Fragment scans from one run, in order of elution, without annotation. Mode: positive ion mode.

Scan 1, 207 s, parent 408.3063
57.0735 : 4%
71.0886 : 4%
81.0203 : 8%
94.0265 : 8%
108.0445 : 3%
149.0220 : 54%
150.0860 : 8%
164.1069 : 16%
167.0344 : 3%
178.1179 : 15%
195.1209 : 11%
206.1493 : 18%
221.1740 : 70%
250.1772 : 100%
266.1718 : 31%
279.1577 : 10%
283.0511 : 10%
362.3058 : 29%
391.2844 : 37%
391.3391 : 5%
406.2883 : 6%
408.3052 : 25%

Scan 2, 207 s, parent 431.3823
95.0866 : 2%
107.0740 : 8%
115.0765 : 4%
116.9669 : 21%
163.1443 : 2%
175.1615 : 2%
195.0358 : 68%
211.1668 : 2%
227.1643 : 3%
228.1993 : 13%
237.0813 : 66%
244.1824 : 3%
244.1979 : 5%
286.9346 : 6%
312.3004 : 3%
414.3228 : 5%
431.3872 : 100%

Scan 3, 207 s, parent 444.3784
59.0626 : 81%
310.2195 : 4%
311.2917 : 10%
324.2261 : 20%
342.2340 : 5%
384.2156 : 4%
384.2502 : 6%
444.3773 : 100%

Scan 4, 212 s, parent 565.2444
59.0633 : 1%
195.0341 : 5%
195.0496 : 2%
223.0486 : 3%
239.0531 : 2%
241.0648 : 2%
243.1741 : 1%
279.1205 : 7%
329.0040 : 4%
353.0443 : 1%
371.0384 : 4%
371.0548 : 21%
397.0556 : 2%
453.1104 : 2%
453.1277 : 6%
509.1613 : 3%
509.1879 : 20%
509.2055 : 3%
565.2485 : 100%

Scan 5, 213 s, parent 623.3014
59.0623 : 11%
59.0755 : 3%
623.3011 : 100%

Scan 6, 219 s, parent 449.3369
59.0627 : 59%
116.9691 : 6%
135.1248 : 5%
153.1270 : 8%
195.0347 : 14%
243.0165 : 3%
244.8217 : 5%
255.0033 : 2%
279.2248 : 12%
297.2442 : 16%
449.3375 : 100%

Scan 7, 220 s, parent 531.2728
107.0915 : 2%
117.0714 : 2%
119.0854 : 49%
133.0632 : 13%
195.0370 : 1%
243.1058 : 5%
261.1087 : 2%
263.1245 : 2%
307.1290 : 4%
397.1990 : 17%
411.1794 : 7%
531.2756 : 100%

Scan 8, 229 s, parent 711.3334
59.0638 : 4%
59.0705 : 1%
651.3708 : 2%
711.3304 : 100%

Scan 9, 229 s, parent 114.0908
53.0419 : 7%
55.0582 : 11%
69.0713 : 10%
77.0457 : 4%
79.0537 : 15%
114.0935 : 100%

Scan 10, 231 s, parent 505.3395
59.0628 : 11%
133.0692 : 3%
195.0359 : 12%
391.3496 : 8%
395.0479 : 11%
447.3770 : 12%
505.3413 : 100%

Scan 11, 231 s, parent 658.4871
133.0620 : 3%
177.0908 : 26%
241.1506 : 1%
459.2401 : 3%
459.2601 : 2%
459.2746 : 1%
598.4080 : 1%
598.4269 : 2%
658.4878 : 100%

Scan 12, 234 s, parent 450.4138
59.0642 : 11%
60.0672 : 2%
89.0610 : 8%
133.0889 : 3%
151.0987 : 19%
155.0702 : 14%
173.0823 : 3%
195.0373 : 7%
267.0178 : 3%
267.0270 : 2%
267.0409 : 3%
279.2248 : 2%
329.3247 : 5%
341.0502 : 12%
347.3191 : 100%
389.1764 : 9%
415.3559 : 37%
433.1532 : 2%
433.2065 : 57%
433.3309 : 4%
433.3814 : 55%
450.4158 : 47%

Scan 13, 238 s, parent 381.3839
59.0597 : 2%
81.0690 : 3%
154.9305 : 7%
172.9408 : 14%
173.0997 : 3%
195.0364 : 10%
195.1183 : 1%
195.1266 : 4%
214.9549 : 3%
216.9230 : 3%
218.9852 : 3%
240.9915 : 2%
258.9963 : 6%
260.9626 : 35%
319.2966 : 5%
320.9721 : 4%
321.2047 : 9%
321.2275 : 7%
336.3235 : 9%
364.2710 : 8%
381.3838 : 100%

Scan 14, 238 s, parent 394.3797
59.0631 : 100%
89.0648 : 2%
133.0890 : 3%
195.1178 : 6%
232.9822 : 6%
310.9988 : 5%
377.2690 : 4%
377.3207 : 14%
394.3766 : 44%

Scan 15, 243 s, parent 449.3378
59.0623 : 100%
116.9692 : 9%
195.0440 : 11%
212.9557 : 7%
240.9216 : 7%
243.0215 : 5%
388.9767 : 14%
389.2596 : 6%
407.2571 : 10%
417.3350 : 13%
431.0183 : 13%
432.3188 : 3%
449.3360 : 94%

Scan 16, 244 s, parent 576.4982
81.0728 : 3%
95.0873 : 3%
119.0849 : 2%
123.1198 : 3%
137.1316 : 3%
173.1298 : 2%
243.2146 : 2%
261.2198 : 3%
279.2308 : 67%
305.2487 : 2%
429.3753 : 3%
447.3464 : 6%
463.0437 : 2%
479.0805 : 9%
496.4216 : 4%
520.0909 : 3%
520.1103 : 6%
523.4564 : 4%
531.2599 : 3%
541.4592 : 16%
559.4675 : 100%
576.4979 : 81%

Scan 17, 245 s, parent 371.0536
59.0625 : 43%
112.9383 : 3%
116.9641 : 10%
116.9687 : 23%
118.9865 : 3%
129.0568 : 2%
185.1339 : 8%
195.0352 : 63%
251.2201 : 2%
259.1921 : 2%
268.2538 : 16%
268.9534 : 39%
292.9737 : 10%
293.0112 : 7%
329.0019 : 25%
329.0198 : 5%
353.0553 : 8%
354.2284 : 3%
355.0590 : 27%
371.0585 : 100%

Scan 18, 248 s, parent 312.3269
102.0904 : 1%
116.1063 : 1%
118.0861 : 11%
221.1135 : 1%
295.1925 : 1%
295.2118 : 1%
312.3257 : 100%

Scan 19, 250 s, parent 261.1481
57.0712 : 4%
59.0650 : 4%
98.9753 : 100%
99.9736 : 21%
141.0038 : 27%
159.0002 : 18%
159.0243 : 24%
159.9975 : 24%
160.0377 : 18%
201.0286 : 27%
208.1615 : 7%
226.1775 : 28%

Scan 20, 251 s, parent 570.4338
89.0696 : 2%
133.0636 : 6%
177.0903 : 50%
255.2330 : 1%
263.2325 : 1%
371.2122 : 17%
489.4593 : 7%
489.4882 : 1%
517.4560 : 17%
517.4884 : 2%
535.4642 : 6%
553.4804 : 13%
570.4366 : 100%

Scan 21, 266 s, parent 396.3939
59.0624 : 100%
71.0859 : 2%
101.0586 : 12%
113.1303 : 5%
149.0216 : 70%
249.0735 : 4%
261.1476 : 7%
276.9190 : 2%
336.0645 : 2%
379.2094 : 41%
396.3947 : 53%

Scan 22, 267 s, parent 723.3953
59.0622 : 9%
184.0679 : 3%
599.1062 : 2%
682.2147 : 17%
723.3948 : 100%

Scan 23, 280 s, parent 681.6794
59.0626 : 2%
223.0446 : 2%
343.3492 : 3%
344.3495 : 100%
621.3060 : 17%
621.3389 : 3%
622.3179 : 5%
681.6821 : 27%

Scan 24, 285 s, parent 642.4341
105.0721 : 5%
119.0863 : 21%
239.2363 : 4%
357.2615 : 5%
367.2809 : 5%
385.2965 : 15%
453.1225 : 6%
467.3611 : 4%
487.3373 : 11%
505.3550 : 26%
509.1809 : 10%
512.1938 : 10%
513.1769 : 5%
513.1994 : 12%
568.2576 : 13%
569.2510 : 5%
569.2699 : 10%
623.3997 : 5%
624.3103 : 3%
625.3189 : 100%
625.4077 : 98%
642.4358 : 34%

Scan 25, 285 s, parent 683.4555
59.0627 : 6%
195.0347 : 4%
280.1237 : 6%
335.1852 : 10%
336.1797 : 6%
455.1256 : 5%
494.3988 : 5%
510.1833 : 28%
511.1901 : 32%
545.2475 : 5%
566.2432 : 13%
567.2416 : 7%
567.2516 : 4%
567.2692 : 12%
621.3259 : 8%
622.3092 : 62%
623.3100 : 100%
623.3445 : 7%
624.4255 : 5%
643.2747 : 5%
654.2709 : 7%
683.4576 : 90%

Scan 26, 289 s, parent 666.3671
335.1785 : 2%
433.1534 : 3%
453.1216 : 2%
509.1828 : 11%
565.2466 : 8%
621.3091 : 99%
666.3666 : 100%

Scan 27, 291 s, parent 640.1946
223.0517 : 2%
279.1141 : 2%
280.1176 : 2%
336.1804 : 3%
454.1241 : 4%
455.1279 : 4%
509.1840 : 3%
510.1878 : 14%
511.1906 : 21%
566.2498 : 7%
567.2532 : 18%
622.3122 : 17%
623.3149 : 100%

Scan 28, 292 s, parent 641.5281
455.1273 : 3%
456.1301 : 3%
510.1871 : 2%
511.1888 : 9%
512.1917 : 13%
567.2534 : 4%
568.2548 : 14%
623.3145 : 3%
624.3177 : 100%

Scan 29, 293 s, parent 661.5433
184.0734 : 100%
643.5123 : 3%

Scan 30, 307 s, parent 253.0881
59.0630 : 37%
88.9371 : 3%
114.9560 : 2%
116.9679 : 74%
134.9779 : 8%
152.9870 : 4%
159.0164 : 2%
195.0362 : 100%
253.0874 : 13%

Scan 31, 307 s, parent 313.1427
59.0608 : 5%
65.0413 : 5%
91.0534 : 65%
91.0809 : 4%
149.0236 : 100%
205.0840 : 14%

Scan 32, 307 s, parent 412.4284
59.0628 : 100%
135.1186 : 3%
149.0268 : 9%
175.1311 : 6%
217.0169 : 4%
232.9795 : 5%
293.0029 : 4%
352.0274 : 2%
352.0844 : 4%
354.3694 : 7%
367.2569 : 5%
382.2652 : 7%
395.2643 : 22%
395.3483 : 9%
395.3884 : 9%
412.4245 : 85%

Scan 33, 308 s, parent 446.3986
164.1054 : 4%
202.1245 : 5%
290.2856 : 2%
428.3857 : 100%
446.3978 : 33%

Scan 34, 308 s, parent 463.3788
59.0591 : 4%
137.0556 : 3%
167.0649 : 7%
430.0789 : 11%
430.1024 : 23%
445.3572 : 6%
446.1051 : 6%
446.1231 : 17%
463.3856 : 100%

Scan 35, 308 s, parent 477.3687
59.0628 : 37%
233.1152 : 1%
335.1797 : 9%
417.1547 : 14%
442.3318 : 6%
475.8267 : 1%
477.3686 : 100%

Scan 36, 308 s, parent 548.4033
116.9686 : 8%
195.0360 : 100%
376.3999 : 14%
411.1819 : 4%
468.3950 : 5%
531.2608 : 6%
531.2881 : 9%
548.4092 : 65%

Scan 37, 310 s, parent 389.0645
116.9673 : 29%
134.9781 : 3%
195.0360 : 100%
329.0042 : 2%
371.0536 : 21%
389.0626 : 8%

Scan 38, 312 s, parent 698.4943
385.2948 : 2%
475.4729 : 3%
493.4838 : 2%
514.4591 : 15%
515.4641 : 61%
519.3607 : 3%
638.4509 : 15%
639.4557 : 100%
653.4471 : 4%
696.2786 : 3%

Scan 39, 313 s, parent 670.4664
119.0845 : 14%
133.0691 : 2%
239.2341 : 7%
385.2950 : 22%
501.3573 : 23%
519.3666 : 67%
653.3716 : 13%
653.4337 : 100%

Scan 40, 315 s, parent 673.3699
59.0654 : 32%
184.0719 : 100%

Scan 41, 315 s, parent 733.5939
184.0725 : 34%
675.5432 : 100%
733.6036 : 4%

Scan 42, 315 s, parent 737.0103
184.0680 : 5%
184.0793 : 5%
185.0712 : 8%
514.4464 : 4%
678.5558 : 14%
697.5409 : 44%
706.0046 : 22%
737.0097 : 100%

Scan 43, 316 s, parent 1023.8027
184.0725 : 7%
514.4641 : 4%
519.4988 : 4%
675.5169 : 4%
675.5480 : 66%
697.5277 : 100%
697.5837 : 2%
698.5421 : 6%
992.6282 : 5%
1006.4916 : 22%
1023.8032 : 79%

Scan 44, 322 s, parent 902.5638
339.2888 : 4%
625.5184 : 100%
885.5501 : 16%
902.5773 : 23%

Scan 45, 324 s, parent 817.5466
163.1115 : 2%
179.1067 : 2%
217.1584 : 15%
219.1742 : 86%
260.1648 : 6%
346.1753 : 22%
564.3417 : 78%
576.2600 : 2%
632.3331 : 21%
675.1126 : 2%
688.3928 : 28%
720.5345 : 6%
726.4373 : 2%
744.4539 : 17%
757.4756 : 2%
759.5676 : 2%
782.5074 : 32%
817.5425 : 100%

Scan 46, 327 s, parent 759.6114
184.0735 : 31%
701.5574 : 100%

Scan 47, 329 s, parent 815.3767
116.9664 : 7%
184.0721 : 4%
195.0352 : 70%
219.1739 : 3%
351.2357 : 2%
362.1682 : 15%
519.2683 : 3%
580.3454 : 13%
621.0410 : 2%
621.3445 : 18%
621.3760 : 3%
626.5221 : 2%
673.1024 : 17%
721.0341 : 2%
721.5458 : 3%
723.5469 : 2%
724.5514 : 2%
742.4202 : 4%
784.5082 : 2%
798.5143 : 3%
815.3735 : 100%

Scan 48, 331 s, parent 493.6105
71.0862 : 2%
195.0401 : 16%
252.0510 : 5%
299.2495 : 20%
307.1094 : 31%
308.1166 : 50%
308.2654 : 5%
364.1829 : 47%
420.2194 : 12%
420.2397 : 33%
429.3610 : 39%
430.3802 : 71%
448.3376 : 6%
448.3472 : 36%
448.3709 : 6%
476.3008 : 100%
476.3179 : 21%

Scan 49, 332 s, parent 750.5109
184.0737 : 17%
195.0314 : 5%
310.2982 : 3%
469.3673 : 7%
540.4710 : 3%
566.4870 : 7%
567.4910 : 22%
637.0543 : 2%
664.4706 : 3%
665.4697 : 2%
691.4396 : 17%
691.4886 : 10%
691.5179 : 2%
719.5325 : 3%
723.5329 : 16%
732.5648 : 7%
733.5678 : 2%
750.5050 : 100%

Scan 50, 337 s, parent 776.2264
184.0744 : 20%
185.0750 : 4%
223.0638 : 3%
266.9939 : 3%
281.0539 : 12%
285.0063 : 2%
297.0846 : 5%
299.0634 : 3%
341.0188 : 11%
355.0722 : 33%
359.0342 : 2%
371.1011 : 36%
389.1059 : 2%
415.0307 : 2%
429.0865 : 19%
445.1152 : 24%
503.0894 : 2%
503.1050 : 10%
519.1285 : 4%
741.1722 : 3%
741.2018 : 11%
776.2307 : 100%

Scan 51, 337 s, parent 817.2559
59.0631 : 11%
179.1058 : 8%
184.0730 : 3%
195.0354 : 6%
219.1734 : 21%
220.1737 : 4%
220.1885 : 1%
233.1864 : 3%
429.3737 : 3%
470.2246 : 4%
470.2430 : 2%
576.2708 : 3%
582.3497 : 1%
652.4607 : 1%
675.1057 : 1%
711.5280 : 8%
758.4286 : 2%
758.5537 : 8%
765.0121 : 10%
799.5826 : 3%
800.5107 : 5%
817.2592 : 100%

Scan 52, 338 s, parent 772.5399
184.0734 : 12%
496.3451 : 1%
653.4683 : 2%
653.4976 : 1%
711.5424 : 2%
712.5430 : 12%
772.5471 : 100%

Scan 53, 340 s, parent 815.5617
59.0586 : 1%
116.9655 : 1%
125.0015 : 1%
184.0725 : 9%
185.0831 : 1%
195.0356 : 36%
215.1446 : 2%
219.1744 : 35%
233.1890 : 25%
362.1832 : 1%
711.5486 : 10%
755.4493 : 2%
756.5436 : 6%
757.5488 : 14%
784.5148 : 2%
784.5260 : 3%
797.0433 : 1%
798.5103 : 1%
798.5374 : 5%
802.5153 : 3%
812.9923 : 2%
815.5531 : 100%

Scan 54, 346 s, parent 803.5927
219.1749 : 100%
220.1782 : 78%
221.1808 : 18%
730.4664 : 3%
786.5309 : 28%

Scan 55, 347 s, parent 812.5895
184.0736 : 20%
754.5383 : 100%
806.4682 : 2%
806.5128 : 7%
812.5961 : 51%

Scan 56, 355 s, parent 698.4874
119.0857 : 17%
129.0540 : 5%
263.1309 : 4%
267.2696 : 8%
413.3268 : 39%
529.3705 : 20%
529.3977 : 37%
547.3978 : 67%
681.4727 : 100%

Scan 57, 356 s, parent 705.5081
124.9998 : 2%
184.0730 : 100%
185.0763 : 31%
186.0774 : 13%
687.5676 : 3%

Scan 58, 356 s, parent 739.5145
59.0617 : 4%
59.0680 : 2%
184.0717 : 34%
185.0759 : 4%
186.0818 : 8%
312.2525 : 12%
597.4771 : 8%
598.4716 : 20%
598.5060 : 18%
703.5817 : 4%
704.5674 : 15%
739.5165 : 100%

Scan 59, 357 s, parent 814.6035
184.0727 : 12%
756.5536 : 100%
814.6031 : 17%

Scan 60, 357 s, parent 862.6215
184.0734 : 2%
264.2685 : 25%
282.2775 : 2%
502.4984 : 12%
520.5078 : 93%
538.5179 : 14%
682.5598 : 5%
802.5419 : 8%
804.5574 : 18%
844.6086 : 100%
862.6198 : 100%

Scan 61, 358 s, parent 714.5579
184.0728 : 37%
542.4823 : 21%
542.5100 : 6%
573.4920 : 19%
666.4833 : 36%
703.5717 : 100%
704.5913 : 3%
714.5573 : 20%

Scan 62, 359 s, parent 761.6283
184.0733 : 24%
703.5722 : 100%
761.6181 : 13%

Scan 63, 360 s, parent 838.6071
184.0735 : 11%
780.5520 : 100%
838.6039 : 17%

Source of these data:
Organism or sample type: Homo sapiens
Material: serum
Time: baseline
Method: positive mode
Treatment: before aromatase inhibitor therapy
Clinical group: no significant arthralgia, stayed on therapy
Dataset: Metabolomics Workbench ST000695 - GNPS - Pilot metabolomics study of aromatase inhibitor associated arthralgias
